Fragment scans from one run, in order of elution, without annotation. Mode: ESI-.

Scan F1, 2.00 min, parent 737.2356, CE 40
strong (>30%): 215.8976 215.9198 215.9400 300.9641 301.0071
medium (5-30%): 64.0492 125.9426 215.9750 249.0766 283.1951 296.0921 449.3984

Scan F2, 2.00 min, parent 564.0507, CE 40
strong (>30%): 300.9826 460.0410 564.0525
medium (5-30%): 58.9437 120.1094 256.7169 350.0435 544.0504

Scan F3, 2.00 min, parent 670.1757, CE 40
strong (>30%): 217.4587
medium (5-30%): 54.7286 56.1246 62.3784 80.4183 80.5348 124.5713 300.9718 301.0044 393.0005

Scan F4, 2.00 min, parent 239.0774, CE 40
strong (>30%): 74.9903 78.9583 130.9922 136.9915 166.9112
medium (5-30%): 58.8984

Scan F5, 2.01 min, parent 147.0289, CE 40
strong (>30%): 62.3563 80.5690 83.7825 97.8142 101.7678 144.3665

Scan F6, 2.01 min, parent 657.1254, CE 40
strong (>30%): 300.9873
medium (5-30%): 129.1618 204.8106 265.0926 306.0805 395.6682

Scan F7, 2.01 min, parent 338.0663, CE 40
strong (>30%): 216.9728
medium (5-30%): 128.0353 206.9644 272.0902 301.0004 338.0688

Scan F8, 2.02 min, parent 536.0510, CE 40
strong (>30%): 83.1133 111.0084 119.9310 130.1166 191.0199 219.1715 219.1914 219.2114 300.9720 301.0167 485.5551 506.9380 536.0577

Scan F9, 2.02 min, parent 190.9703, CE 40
strong (>30%): 87.0075 111.0076
medium (5-30%): 85.0283 129.0182
weak (<5%): 57.0334 173.0083

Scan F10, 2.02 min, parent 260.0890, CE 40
strong (>30%): 128.0359 141.0676 180.0677 216.8807 242.0809 260.0917
medium (5-30%): 57.9531 70.9521 99.0466 214.0068 216.8414

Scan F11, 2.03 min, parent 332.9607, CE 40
strong (>30%): 87.0075 96.9600 218.9206 228.9441
medium (5-30%): 78.9587 89.0238 90.0012 111.0088 191.0209 198.9764 210.9404 224.7916 265.0987 270.9625 300.9936

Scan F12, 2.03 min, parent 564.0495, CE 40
strong (>30%): 138.9026 245.7679 300.9816 316.0631 460.0435 526.4368 564.0558

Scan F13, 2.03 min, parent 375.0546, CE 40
strong (>30%): 111.0082 191.0201 214.8360 214.8792 270.9853 300.9920
medium (5-30%): 51.0141 96.9593 104.9307 137.0474

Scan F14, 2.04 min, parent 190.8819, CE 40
strong (>30%): 87.0075 111.0076
medium (5-30%): 85.0283 129.0183
weak (<5%): 57.0334 173.0084

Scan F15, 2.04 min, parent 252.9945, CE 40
strong (>30%): 96.9595 114.9513 115.0035 133.0148 164.9683 166.9475 168.9945 208.9588 216.0708 216.0980
medium (5-30%): 78.9580 80.9937 117.0200 140.9675 159.0549 169.0118 180.9628 181.1382

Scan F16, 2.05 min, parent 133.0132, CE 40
strong (>30%): 51.7712 56.5676 62.3887 85.2523 85.2580 117.0521

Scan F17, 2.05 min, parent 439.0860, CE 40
strong (>30%): 78.9585 96.9590 96.9682
medium (5-30%): 111.0844 207.9513 220.7606 225.0049 273.0033 300.9656 300.9992

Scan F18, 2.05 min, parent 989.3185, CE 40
strong (>30%): 217.2069
medium (5-30%): 300.9834 325.6577 406.0006 664.7277

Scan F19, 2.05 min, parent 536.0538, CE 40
strong (>30%): 66.9875 192.1175 213.8780 300.9962 536.0518
medium (5-30%): 307.1616

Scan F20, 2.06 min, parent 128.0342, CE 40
strong (>30%): 66.9777 78.9128 101.1336 122.1602

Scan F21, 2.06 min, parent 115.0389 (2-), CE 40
strong (>30%): 217.6627
medium (5-30%): 52.8119 53.2729 70.2093 71.0129 95.0607 124.3102 191.8893

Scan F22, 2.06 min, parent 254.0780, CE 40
strong (>30%): 71.0132 72.9201 74.0240 96.9595 100.0395 123.0567 127.0522 164.1114 179.0467 210.0888 254.0799

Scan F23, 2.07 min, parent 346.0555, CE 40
strong (>30%): 78.9578 96.9684 215.2649 346.0567
medium (5-30%): 94.9669 96.9631 134.0474 211.0029 215.2306 219.1743 219.1964 301.0021

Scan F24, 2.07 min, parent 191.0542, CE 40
strong (>30%): 87.0075 111.0076
medium (5-30%): 85.0283 129.0182
weak (<5%): 57.0334 173.0083

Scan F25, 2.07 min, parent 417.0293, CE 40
strong (>30%): 111.0091 191.0193 216.2454 300.9984
medium (5-30%): 70.0666 148.8189 222.1503 307.9846 364.4291

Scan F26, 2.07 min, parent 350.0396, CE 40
strong (>30%): 300.9950
medium (5-30%): 160.0081 176.8096 181.9911 257.8818 297.7565 304.0566

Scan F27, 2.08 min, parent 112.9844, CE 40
strong (>30%): 60.5352 62.4145 62.4176 71.5970

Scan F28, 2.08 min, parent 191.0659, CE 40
strong (>30%): 87.0075 111.0075
medium (5-30%): 85.0282 129.0182
weak (<5%): 57.0333 173.0081

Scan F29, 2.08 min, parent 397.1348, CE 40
strong (>30%): 214.7779
medium (5-30%): 111.0090 125.9896 284.2835 300.9865 363.8207

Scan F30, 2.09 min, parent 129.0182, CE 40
strong (>30%): 85.0292 101.0242 129.0199
medium (5-30%): 57.0497 103.1021

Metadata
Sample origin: Triticum aestivum
Mass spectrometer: Thermo Q Exactive HF-X Orbitrap
Preparation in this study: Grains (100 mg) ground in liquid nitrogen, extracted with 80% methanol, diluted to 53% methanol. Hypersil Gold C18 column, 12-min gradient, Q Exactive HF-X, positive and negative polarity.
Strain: Zhoumai 22
Material: grain
Extract: 80% methanol
Method: negative polarity, C18
Sample: sample source: wheat grains
Project: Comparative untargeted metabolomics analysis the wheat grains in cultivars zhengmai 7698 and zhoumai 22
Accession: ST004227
